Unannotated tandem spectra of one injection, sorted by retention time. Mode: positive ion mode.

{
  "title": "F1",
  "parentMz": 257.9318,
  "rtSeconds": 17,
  "data": {"51.0633": 0.06,"86.1080": 0.20,"94.9164": 0.15,"111.9617": 0.08,"123.1280": 0.09,"126.1357": 0.09,"135.8600": 0.05,"145.0227": 0.26,"149.0276": 0.14,"154.0279": 0.05,"165.1123": 0.08,"173.1314": 0.15,"176.1111": 0.10,"198.1628": 0.28,"200.0586": 0.11,"201.1938": 0.15,"205.9191": 0.08,"208.7705": 0.05,"215.2006": 0.05,"216.9869": 0.33,"217.9271": 0.45,"223.1373": 0.11,"235.8161": 0.08,"239.1012": 0.65,"240.1620": 0.51,"241.2064": 1.00}
}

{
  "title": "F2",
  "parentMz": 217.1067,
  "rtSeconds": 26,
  "data": {"108.9693": 0.05,"111.0802": 0.09,"121.0130": 0.09,"146.9998": 0.07,"154.9696": 1.00,"157.1499": 0.08,"158.0099": 0.06,"162.9749": 0.05,"173.0750": 0.75,"175.0908": 0.11,"175.9432": 0.18,"176.7980": 0.04,"189.1157": 0.09,"198.9931": 0.92,"200.1234": 0.06}
}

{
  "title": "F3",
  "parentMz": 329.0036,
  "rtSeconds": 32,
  "data": {"174.9652": 0.15,"177.0124": 0.07,"251.0046": 0.46,"252.9664": 1.00,"269.1423": 0.07,"284.9812": 0.07,"311.1060": 0.09}
}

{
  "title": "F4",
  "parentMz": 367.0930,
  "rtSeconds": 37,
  "data": {"123.0443": 0.07,"207.0282": 0.08,"219.0891": 0.08,"268.8079": 0.06,"281.1750": 0.05,"285.0247": 0.08,"293.1992": 0.05,"295.3035": 0.06,"306.9850": 0.14,"308.9535": 1.00,"323.0534": 0.04,"325.6570": 0.06,"332.3333": 0.05,"340.0479": 0.36,"348.2930": 0.06,"349.1798": 0.37,"349.9777": 0.09}
}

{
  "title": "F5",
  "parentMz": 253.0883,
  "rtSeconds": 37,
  "data": {"59.0800": 0.10,"111.1294": 0.09,"125.0609": 0.06,"127.0907": 0.04,"128.9339": 0.07,"133.0480": 0.06,"137.1711": 0.15,"141.0396": 0.05,"147.1125": 0.05,"157.2065": 0.06,"165.0624": 0.04,"169.0108": 0.06,"171.1832": 0.06,"175.1502": 0.13,"177.1168": 0.08,"183.1639": 0.05,"193.0937": 0.17,"195.0051": 0.10,"197.1882": 0.13,"199.0967": 0.06,"207.2102": 0.11,"209.1675": 0.05,"211.0585": 0.22,"211.8765": 0.06,"217.0716": 0.25,"225.2660": 0.14,"235.1813": 1.00,"236.1761": 0.10}
}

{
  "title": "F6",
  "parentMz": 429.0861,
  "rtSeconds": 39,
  "data": {"208.9292": 0.10,"269.1074": 0.08,"270.2102": 0.07,"318.9379": 0.52,"341.0333": 1.00,"342.2208": 0.07,"343.9193": 0.09,"345.1939": 0.04,"359.2119": 0.10,"368.9879": 0.07,"384.8595": 0.09,"385.9429": 0.05,"392.9763": 0.04,"403.2307": 0.05,"411.1688": 0.10}
}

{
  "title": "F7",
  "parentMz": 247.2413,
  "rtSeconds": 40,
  "data": {"81.0371": 0.15,"94.9946": 0.43,"97.0067": 0.17,"109.1137": 0.76,"111.0853": 0.11,"112.9981": 0.13,"121.0283": 0.32,"122.9101": 0.16,"124.0624": 0.73,"125.0989": 0.26,"128.8867": 0.08,"135.1477": 0.80,"149.1091": 0.91,"151.0938": 0.24,"163.0837": 1.00,"165.1101": 0.53,"176.0124": 0.12,"177.0769": 0.52,"187.1747": 0.17,"191.2079": 0.60,"201.1493": 0.11,"203.0685": 0.24,"204.7916": 0.07,"206.0194": 0.21,"208.9141": 0.19,"218.2078": 0.22,"229.1479": 0.61,"230.1234": 0.17}
}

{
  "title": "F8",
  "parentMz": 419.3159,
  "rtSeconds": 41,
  "data": {"85.1101": 0.15,"126.9980": 0.49,"142.8372": 0.09,"149.1182": 0.22,"163.0411": 0.14,"167.1029": 0.13,"195.0565": 0.08,"244.9763": 0.10,"271.2252": 0.15,"275.0001": 0.70,"278.9636": 0.12,"285.8860": 0.08,"293.2185": 0.30,"301.9601": 0.13,"307.2700": 0.09,"334.9732": 0.14,"336.8789": 0.08,"358.9468": 0.38,"361.1483": 0.10,"363.2411": 0.14,"375.0045": 0.19,"376.1675": 0.21,"376.9402": 0.14,"378.0267": 0.09,"393.0406": 0.18,"401.0447": 1.00,"401.9713": 0.45,"402.8250": 0.13}
}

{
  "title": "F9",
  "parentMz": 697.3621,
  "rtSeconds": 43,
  "data": {"289.2423": 0.22,"340.0215": 0.40,"346.8735": 0.13,"356.1909": 0.13,"444.9815": 0.19,"511.6004": 0.24,"517.4035": 0.12,"521.6578": 0.17,"542.9796": 0.12,"557.4706": 0.19,"558.1922": 0.14,"576.9033": 0.21,"580.0552": 0.13,"581.8683": 0.15,"598.8696": 0.12,"603.9698": 0.13,"610.8983": 0.20,"616.1488": 0.19,"635.1943": 0.14,"652.3079": 0.14,"653.1623": 0.20,"653.9116": 0.16,"655.9713": 0.24,"666.0229": 0.47,"667.7655": 0.31,"675.2915": 0.22,"679.0612": 0.68,"680.3085": 1.00}
}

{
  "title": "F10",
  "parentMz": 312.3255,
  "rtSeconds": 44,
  "data": {"104.9876": 0.09,"128.9650": 0.14,"142.1880": 0.10,"152.0616": 0.08,"156.8891": 0.07,"189.1709": 0.09,"196.2239": 0.12,"208.2307": 0.15,"210.8750": 0.09,"213.1371": 0.07,"221.2413": 0.11,"226.7597": 0.13,"230.8714": 0.10,"238.0800": 0.17,"241.0843": 0.09,"251.2726": 0.08,"252.1795": 0.07,"254.9749": 0.11,"267.1710": 0.25,"269.0161": 0.18,"271.1898": 0.25,"276.3247": 0.12,"277.1261": 0.14,"283.1608": 0.09,"284.2220": 0.09,"285.3109": 0.24,"294.2120": 1.00,"295.2775": 0.60}
}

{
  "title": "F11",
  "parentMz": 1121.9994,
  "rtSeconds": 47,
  "data": {"476.9467": 0.13,"836.3376": 0.13,"916.6467": 0.09,"989.5570": 0.48,"1017.9689": 0.48,"1037.0231": 0.08,"1048.5695": 0.10,"1062.2334": 0.08,"1063.0253": 0.16,"1079.0194": 0.18,"1085.8632": 0.18,"1091.4325": 0.15,"1100.5618": 1.00}
}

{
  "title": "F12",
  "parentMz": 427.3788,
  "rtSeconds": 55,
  "data": {"110.9994": 0.12,"129.0055": 0.20,"185.1347": 0.16,"267.2850": 0.05,"269.2125": 1.00,"287.2657": 0.23,"297.3075": 0.08,"315.2814": 0.17,"328.8968": 0.05,"342.9036": 0.05,"366.9550": 0.05,"382.7585": 0.04,"410.3286": 0.08}
}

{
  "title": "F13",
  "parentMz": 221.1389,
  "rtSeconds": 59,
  "data": {"112.0060": 0.06,"121.9044": 0.05,"137.0335": 0.07,"146.9517": 0.09,"149.0358": 0.05,"153.0692": 0.20,"153.9590": 0.04,"162.1172": 0.11,"163.1069": 0.19,"164.0294": 0.07,"165.0080": 0.18,"175.2009": 0.13,"178.0341": 0.07,"179.1735": 0.08,"179.9332": 0.09,"193.1048": 0.08,"203.0118": 1.00,"204.1998": 0.21}
}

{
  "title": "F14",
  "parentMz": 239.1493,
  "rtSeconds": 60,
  "data": {"83.0625": 0.06,"97.1130": 0.04,"101.0889": 0.08,"104.9669": 0.06,"109.0891": 0.06,"111.0113": 0.08,"133.0621": 0.32,"142.9834": 0.08,"149.9486": 0.07,"151.0587": 0.07,"157.0542": 0.07,"163.0608": 0.09,"164.1306": 0.10,"165.0687": 0.07,"167.1200": 0.05,"167.8826": 0.04,"177.1188": 0.09,"179.2029": 0.08,"181.0522": 0.09,"185.0861": 0.09,"193.1387": 0.24,"196.9630": 0.15,"198.1430": 0.13,"203.1820": 0.13,"216.0157": 0.09,"221.1152": 1.00,"222.1295": 0.13}
}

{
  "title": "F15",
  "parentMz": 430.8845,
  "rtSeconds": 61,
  "data": {"128.8776": 0.05,"208.9232": 0.24,"210.9061": 0.06,"289.0956": 0.05,"313.1350": 0.09,"318.9050": 1.00,"320.8831": 0.79,"324.1869": 0.05,"327.2980": 0.05,"341.2110": 0.09,"342.1015": 0.33,"342.9720": 0.54,"345.9321": 0.12,"346.9006": 0.11,"349.1410": 0.05,"359.0301": 0.05,"360.1806": 0.12,"370.8958": 0.19,"372.9246": 0.07,"386.8083": 0.11,"389.0982": 0.10,"394.3013": 0.08,"404.7060": 0.07,"413.0085": 0.41,"414.0696": 0.09,"421.3879": 0.05,"422.3348": 0.08}
}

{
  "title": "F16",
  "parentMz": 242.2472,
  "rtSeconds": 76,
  "data": {"130.1613": 0.05,"150.0988": 0.07,"156.0107": 0.04,"165.1305": 0.06,"183.1614": 0.07,"197.9719": 0.55,"200.1164": 0.08,"201.0368": 0.44,"202.1234": 0.23,"207.1671": 0.13,"212.0775": 0.13,"215.0472": 0.12,"217.0120": 0.04,"224.2480": 1.00,"225.1630": 0.55,"225.8489": 0.11,"235.0274": 0.08}
}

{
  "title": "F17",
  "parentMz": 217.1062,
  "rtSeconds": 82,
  "data": {"111.0792": 0.11,"129.1706": 0.14,"147.0536": 0.06,"154.9619": 0.70,"157.0731": 0.15,"157.9878": 0.11,"173.0065": 0.71,"175.9123": 0.24,"193.9550": 0.08,"199.1248": 1.00,"200.0404": 0.06}
}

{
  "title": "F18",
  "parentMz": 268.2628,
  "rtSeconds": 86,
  "data": {"123.1552": 0.04,"128.9218": 0.04,"142.1296": 0.06,"170.2206": 0.17,"177.1623": 0.09,"198.2341": 0.07,"205.1445": 0.04,"208.1389": 0.07,"209.1573": 0.05,"222.2152": 0.06,"224.0818": 0.08,"225.0349": 0.10,"233.2914": 0.50,"240.1377": 0.04,"250.1364": 0.35,"251.2229": 1.00}
}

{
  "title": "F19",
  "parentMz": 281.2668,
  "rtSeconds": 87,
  "data": {"83.1091": 0.08,"95.1169": 0.08,"109.1395": 0.06,"123.1295": 0.07,"135.1490": 0.05,"150.1657": 0.09,"163.0942": 0.08,"165.1889": 0.06,"167.1916": 0.06,"170.1546": 0.07,"175.2020": 0.05,"198.2167": 0.05,"207.1657": 0.08,"209.1459": 0.05,"210.1056": 0.12,"223.0944": 0.08,"227.2031": 0.05,"245.1631": 0.10,"246.1906": 0.24,"247.2391": 0.35,"263.2491": 0.55,"264.2263": 1.00,"265.2562": 0.74}
}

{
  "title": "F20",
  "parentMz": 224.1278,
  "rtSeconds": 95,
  "data": {"57.9879": 0.17,"108.9679": 0.10,"124.0791": 0.08,"126.9851": 0.08,"164.1090": 0.25,"165.1432": 1.00,"168.1656": 0.06,"181.8609": 0.07,"182.9531": 0.42,"188.2211": 0.08,"192.1787": 0.13,"196.2457": 0.07,"206.1176": 0.54,"207.0742": 0.32,"209.9344": 0.10}
}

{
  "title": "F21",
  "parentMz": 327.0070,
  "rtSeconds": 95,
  "data": {"133.1376": 0.10,"175.0031": 0.15,"250.9443": 1.00,"267.2058": 0.06,"283.0247": 0.05,"309.1343": 0.09}
}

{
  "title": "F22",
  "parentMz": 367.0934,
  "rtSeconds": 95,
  "data": {"137.0961": 0.04,"293.2314": 0.09,"306.9351": 0.05,"307.8656": 0.07,"308.9974": 1.00,"322.9636": 0.05,"331.3831": 0.04,"340.1230": 0.25,"349.1432": 0.45,"350.0630": 0.14}
}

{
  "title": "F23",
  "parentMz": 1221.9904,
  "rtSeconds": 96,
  "data": {"824.6456": 0.55,"980.6449": 0.16,"1101.5193": 0.47,"1160.3333": 0.17,"1166.5272": 0.68,"1200.2632": 0.40,"1206.9541": 1.00}
}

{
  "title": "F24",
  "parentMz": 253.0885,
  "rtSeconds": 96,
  "data": {"97.0861": 0.08,"124.8743": 0.08,"129.0251": 0.06,"151.0740": 0.05,"155.0851": 0.04,"174.8463": 0.12,"177.0612": 0.14,"193.1433": 0.16,"195.1290": 0.20,"197.0586": 0.18,"207.2201": 0.11,"209.1631": 0.07,"211.1411": 0.11,"217.2612": 0.15,"225.2561": 0.12,"235.1366": 1.00,"235.9808": 0.06}
}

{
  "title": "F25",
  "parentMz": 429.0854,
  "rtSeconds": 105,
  "data": {"271.3265": 0.07,"318.9884": 0.27,"341.1272": 1.00,"342.1142": 0.05,"343.0636": 0.05,"359.0393": 0.11,"370.9573": 0.05,"410.9691": 0.12}
}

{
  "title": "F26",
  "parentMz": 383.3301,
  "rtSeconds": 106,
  "data": {"97.1000": 0.06,"105.0509": 0.07,"159.1406": 0.11,"175.0885": 0.11,"179.1149": 0.06,"193.2085": 0.15,"211.0591": 0.09,"217.2243": 0.10,"248.0744": 0.07,"253.2504": 0.39,"261.2768": 0.08,"264.9791": 0.11,"279.1474": 0.06,"281.2145": 0.13,"285.1251": 0.20,"306.8865": 0.06,"320.9660": 0.06,"322.8745": 0.65,"324.7964": 0.19,"327.1574": 0.18,"334.2610": 0.08,"339.0571": 0.19,"340.9445": 0.21,"348.2376": 0.14,"356.8987": 0.05,"357.9178": 0.08,"365.0959": 1.00,"366.0605": 0.22}
}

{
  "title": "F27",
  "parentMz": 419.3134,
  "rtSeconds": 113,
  "data": {"85.1122": 0.25,"127.1291": 0.59,"148.9769": 0.25,"233.2205": 0.20,"264.9898": 0.08,"275.0942": 0.93,"276.8835": 0.09,"279.9854": 0.11,"293.2243": 0.33,"297.3022": 0.17,"321.1596": 0.22,"334.9177": 0.19,"342.6986": 0.11,"347.9566": 0.07,"351.3498": 0.11,"355.7708": 0.20,"357.0700": 0.19,"358.9736": 0.47,"361.0680": 0.26,"363.3369": 0.07,"377.1049": 0.16,"378.0546": 0.11,"390.0921": 0.08,"392.9068": 0.13,"393.8359": 0.11,"400.0727": 0.11,"401.0684": 1.00,"401.9533": 0.37}
}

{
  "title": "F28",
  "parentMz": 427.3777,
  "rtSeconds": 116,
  "data": {"110.9988": 0.06,"128.9983": 0.18,"185.0809": 0.13,"202.9423": 0.05,"269.1442": 1.00,"287.2240": 0.26,"297.3050": 0.09,"315.2378": 0.24,"328.8054": 0.06,"350.8629": 0.05,"405.9326": 0.05,"408.8869": 0.13,"409.9530": 0.08}
}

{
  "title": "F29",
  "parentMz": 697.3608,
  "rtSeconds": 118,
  "data": {"288.9160": 0.09,"305.3734": 0.09,"319.1657": 0.10,"323.3434": 0.79,"340.0327": 0.24,"438.4331": 0.08,"449.9313": 0.11,"468.9037": 0.13,"475.0424": 0.10,"507.2675": 0.20,"512.5948": 0.09,"599.7898": 0.15,"607.9579": 0.13,"612.1983": 0.33,"624.9280": 0.09,"635.9968": 0.10,"636.7767": 0.43,"639.2383": 0.19,"641.8508": 0.17,"652.8292": 0.09,"653.4678": 0.08,"655.6854": 0.54,"670.2567": 0.08,"671.5358": 0.11,"674.3887": 0.34,"678.8505": 0.37,"680.1905": 1.00,"687.9553": 0.09}
}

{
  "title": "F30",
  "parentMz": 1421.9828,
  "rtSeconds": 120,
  "data": {"952.1688": 0.33,"1047.7622": 0.20,"1368.6132": 0.22,"1378.1967": 0.32,"1402.6935": 0.07,"1404.8401": 1.00,"1406.8193": 0.64}
}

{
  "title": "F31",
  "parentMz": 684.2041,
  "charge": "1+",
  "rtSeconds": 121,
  "data": {"281.0580": 0.04,"341.0759": 0.21,"355.1492": 0.27,"429.1573": 1.00,"639.9841": 0.05,"648.8569": 0.04,"666.2115": 0.14,"667.3193": 0.05}
}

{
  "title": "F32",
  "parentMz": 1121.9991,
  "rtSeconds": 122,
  "data": {"682.4442": 0.64,"976.3020": 0.78,"1021.9404": 0.14,"1036.2979": 0.58,"1046.4780": 1.00,"1049.6017": 0.17,"1051.7673": 0.58,"1052.6390": 0.24,"1104.4606": 0.71}
}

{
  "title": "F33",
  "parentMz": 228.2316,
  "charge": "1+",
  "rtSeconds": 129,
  "data": {"88.0406": 0.20,"109.0810": 0.08,"125.1036": 0.12,"138.1018": 0.04,"164.9776": 0.20,"170.1149": 0.05,"175.1297": 0.30,"182.0666": 0.18,"186.1343": 0.42,"187.0156": 0.04,"193.1251": 0.64,"199.0770": 0.05,"210.0818": 0.89,"211.2379": 1.00}
}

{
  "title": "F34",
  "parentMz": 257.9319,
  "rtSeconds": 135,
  "data": {"100.1054": 0.10,"108.9834": 0.05,"198.0850": 0.07,"201.0480": 0.16,"213.1054": 0.10,"214.9240": 0.04,"216.8997": 0.20,"234.8475": 0.06,"240.0212": 0.60,"241.1239": 1.00}
}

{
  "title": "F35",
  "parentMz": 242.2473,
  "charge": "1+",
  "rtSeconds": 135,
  "data": {"67.0231": 0.05,"94.9708": 0.13,"111.0986": 0.10,"122.9610": 0.12,"129.1728": 0.05,"131.1752": 0.18,"182.1655": 0.37,"197.9802": 0.60,"199.9449": 0.07,"204.1799": 0.06,"207.2503": 0.22,"214.2590": 0.09,"215.9156": 0.21,"219.8473": 0.05,"224.1859": 0.98,"225.1353": 1.00,"225.9359": 0.27}
}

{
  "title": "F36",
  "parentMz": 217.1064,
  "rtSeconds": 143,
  "data": {"111.0547": 0.06,"143.0356": 0.06,"154.9984": 1.00,"157.0453": 0.22,"157.9827": 0.15,"161.0352": 0.09,"163.0300": 0.04,"173.0623": 0.91,"175.8970": 0.41,"189.1246": 0.12,"199.0443": 0.96,"200.0554": 0.08}
}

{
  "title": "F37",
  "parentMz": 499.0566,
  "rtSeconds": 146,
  "data": {"168.2171": 0.09,"223.2191": 0.10,"254.2769": 0.05,"283.3515": 0.09,"305.0334": 0.09,"368.8130": 0.10,"377.1059": 0.08,"378.0156": 0.08,"380.8184": 0.11,"400.9149": 0.14,"411.1174": 0.17,"412.9348": 0.14,"414.2886": 0.07,"417.0357": 0.21,"437.0454": 0.06,"439.1191": 0.11,"440.3575": 0.10,"441.9057": 0.12,"450.9281": 0.06,"451.8378": 0.06,"454.7069": 0.27,"455.6593": 0.11,"458.9525": 0.06,"473.9479": 0.05,"478.1664": 0.08,"480.9289": 1.00,"481.7217": 0.08,"482.3934": 0.12}
}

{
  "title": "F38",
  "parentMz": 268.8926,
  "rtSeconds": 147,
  "data": {"81.0329": 0.05,"85.9889": 0.11,"95.0920": 0.07,"99.0212": 0.08,"107.0935": 0.04,"109.1461": 0.12,"112.0433": 0.06,"135.0446": 0.10,"137.0693": 0.05,"149.1304": 0.11,"153.1777": 0.12,"156.1060": 0.07,"165.0821": 0.07,"168.8104": 0.12,"171.1717": 0.08,"185.0424": 0.06,"198.2255": 0.07,"211.1747": 0.10,"212.1464": 0.08,"217.1011": 0.06,"219.2483": 0.08,"223.2480": 0.23,"226.9152": 0.20,"233.2390": 1.00,"234.2703": 0.16,"244.0719": 0.04}
}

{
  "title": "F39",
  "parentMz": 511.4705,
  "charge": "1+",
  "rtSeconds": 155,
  "data": {"311.3073": 0.93,"329.3120": 0.54,"341.1362": 0.14,"355.0593": 0.13,"391.4067": 0.18,"392.0934": 0.29,"394.9003": 0.13,"406.9437": 0.14,"413.3356": 0.13,"413.9959": 0.38,"426.9477": 0.12,"429.0871": 0.22,"430.8423": 0.23,"448.9326": 0.27,"451.1227": 0.32,"466.2085": 0.13,"467.2904": 0.15,"467.9426": 0.17,"470.9914": 0.14,"475.9081": 0.13,"481.2537": 0.16,"489.8202": 0.35,"493.3749": 0.23,"494.4639": 0.37,"495.4569": 0.17,"500.1290": 0.21,"502.6802": 1.00,"503.3771": 0.22}
}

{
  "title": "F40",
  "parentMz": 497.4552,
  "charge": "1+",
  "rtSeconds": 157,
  "data": {"113.0269": 0.08,"129.1697": 0.07,"253.2651": 0.12,"264.9229": 0.12,"297.3279": 0.19,"311.2960": 0.12,"341.0429": 0.07,"377.1610": 0.08,"399.0214": 1.00,"400.1227": 0.55,"408.2422": 0.13,"411.0074": 0.07,"415.0816": 0.12,"416.8793": 0.07,"417.9357": 0.15,"421.1220": 0.09,"424.2455": 0.11,"436.0996": 0.08,"437.0223": 0.25,"439.1623": 0.13,"453.0799": 0.09,"457.4821": 0.12,"461.2344": 0.07,"465.2177": 0.11,"467.7292": 0.15,"479.1882": 0.59,"480.1979": 0.65,"481.0000": 0.09}
}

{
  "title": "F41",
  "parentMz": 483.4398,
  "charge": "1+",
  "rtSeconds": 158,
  "data": {"123.1651": 0.13,"142.0099": 0.12,"267.0076": 0.11,"297.2327": 0.13,"335.2550": 0.14,"341.1281": 0.19,"354.8733": 0.41,"357.0448": 0.14,"363.0961": 0.15,"364.1951": 0.17,"366.1804": 0.18,"383.2155": 0.14,"384.9932": 0.60,"394.0055": 0.20,"402.8315": 0.16,"403.9630": 0.13,"409.0906": 0.11,"412.3787": 0.27,"423.9526": 0.26,"440.8179": 0.15,"442.7094": 0.15,"447.0118": 0.14,"453.3468": 0.11,"464.9732": 0.82,"466.2381": 1.00,"467.1931": 0.15,"474.3026": 0.12,"475.2560": 0.18}
}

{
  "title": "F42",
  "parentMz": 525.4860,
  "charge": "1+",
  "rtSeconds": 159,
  "data": {"153.0680": 0.05,"244.9511": 0.12,"280.8908": 0.05,"283.2684": 0.05,"306.9208": 0.08,"349.2522": 0.09,"381.0750": 0.07,"397.1020": 0.08,"404.0236": 0.06,"425.1792": 0.08,"426.8374": 1.00,"427.9313": 0.41,"443.0562": 0.05,"449.4185": 0.13,"460.9186": 0.07,"463.3368": 0.06,"464.7450": 0.15,"469.2416": 0.07,"476.4354": 0.07,"481.2625": 0.11,"484.7808": 0.05,"489.4144": 0.05,"497.2108": 0.09,"504.2404": 0.07,"507.1504": 0.63,"508.1578": 0.58,"508.9768": 0.25,"516.8424": 0.39}
}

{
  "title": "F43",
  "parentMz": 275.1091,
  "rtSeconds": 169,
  "data": {"154.0935": 0.51,"171.1596": 0.05,"186.0883": 0.09,"212.1210": 0.05,"229.1933": 0.23,"241.1260": 0.04,"257.1491": 0.09,"258.1148": 1.00}
}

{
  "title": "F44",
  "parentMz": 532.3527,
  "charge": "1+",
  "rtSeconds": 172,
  "data": {"319.1089": 0.04,"375.1716": 1.00,"431.2337": 0.91,"487.2967": 0.34,"532.3547": 0.06}
}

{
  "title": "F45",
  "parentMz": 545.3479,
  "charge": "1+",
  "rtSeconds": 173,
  "data": {"270.7999": 0.04,"313.3555": 0.04,"314.2042": 0.07,"384.9477": 0.06,"425.3528": 0.04,"439.3064": 0.06,"456.9743": 0.06,"464.2968": 0.04,"482.2732": 0.08,"483.3439": 0.04,"484.2879": 0.05,"488.1776": 0.05,"489.1868": 0.16,"499.4883": 0.05,"501.3830": 0.05,"509.3645": 0.09,"510.4818": 0.05,"513.3194": 0.07,"517.5651": 0.06,"519.4875": 0.05,"526.6006": 0.09,"527.4444": 1.00,"528.3635": 0.28,"536.5807": 0.33}
}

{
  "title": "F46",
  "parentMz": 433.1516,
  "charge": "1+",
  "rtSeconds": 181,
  "data": {"215.1534": 0.07,"222.9953": 0.07,"244.9524": 0.07,"279.1417": 0.15,"321.0124": 0.22,"335.1913": 0.05,"376.2467": 0.13,"377.1523": 0.84,"415.3347": 0.42,"416.2786": 1.00}
}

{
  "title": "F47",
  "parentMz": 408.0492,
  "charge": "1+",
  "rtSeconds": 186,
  "data": {"287.0619": 0.04,"304.1933": 0.32,"305.1952": 1.00,"306.1859": 0.16,"323.2407": 0.06,"345.2587": 0.08,"347.2837": 0.05,"362.3599": 0.06,"363.3668": 0.08,"372.4171": 0.08,"373.3535": 0.06,"378.1868": 0.06,"380.4590": 0.04,"389.3439": 0.27,"390.3556": 0.50,"391.3475": 0.33,"399.1419": 0.56,"399.7852": 0.26}
}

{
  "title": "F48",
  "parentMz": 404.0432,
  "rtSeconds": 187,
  "data": {"169.0132": 0.06,"213.1201": 0.06,"227.0924": 0.06,"255.1647": 0.07,"271.1357": 0.12,"285.0885": 0.07,"323.2369": 0.14,"325.2015": 0.15,"328.2958": 0.07,"340.3314": 0.06,"341.2215": 0.15,"343.1711": 0.14,"346.2156": 0.12,"347.1358": 0.18,"348.1127": 0.10,"350.2838": 0.11,"356.1870": 0.10,"358.2928": 0.19,"359.3903": 0.11,"360.3538": 0.06,"368.2455": 0.21,"369.2926": 0.24,"372.3193": 0.10,"374.0776": 0.13,"375.1293": 0.19,"385.2919": 0.25,"386.2435": 0.98,"387.2199": 1.00}
}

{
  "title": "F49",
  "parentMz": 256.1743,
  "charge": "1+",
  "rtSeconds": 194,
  "data": {"174.0964": 0.09,"194.9634": 0.19,"196.0850": 1.00,"224.0704": 0.05,"238.1343": 0.20,"239.1167": 0.37}
}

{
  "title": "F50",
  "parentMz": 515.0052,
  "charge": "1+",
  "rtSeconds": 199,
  "data": {"104.9921": 0.32,"186.9952": 1.00,"268.9984": 0.54}
}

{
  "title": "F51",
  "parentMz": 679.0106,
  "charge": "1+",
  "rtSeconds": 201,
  "data": {"104.9920": 0.30,"186.9950": 1.00,"268.9980": 0.65}
}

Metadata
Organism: Homo sapiens
Mass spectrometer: LTQ Orbitrap Velos
Preparation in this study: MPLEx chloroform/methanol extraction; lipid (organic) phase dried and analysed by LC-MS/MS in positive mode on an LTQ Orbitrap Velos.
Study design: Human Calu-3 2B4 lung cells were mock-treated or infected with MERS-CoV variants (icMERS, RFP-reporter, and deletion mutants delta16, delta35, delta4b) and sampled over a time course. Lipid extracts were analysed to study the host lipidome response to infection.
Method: lipidomics, positive mode
Treatment: MERS-CoV expressing RFP infection
Material: Calu-3 2B4 cells
Time: 7 hours
Title: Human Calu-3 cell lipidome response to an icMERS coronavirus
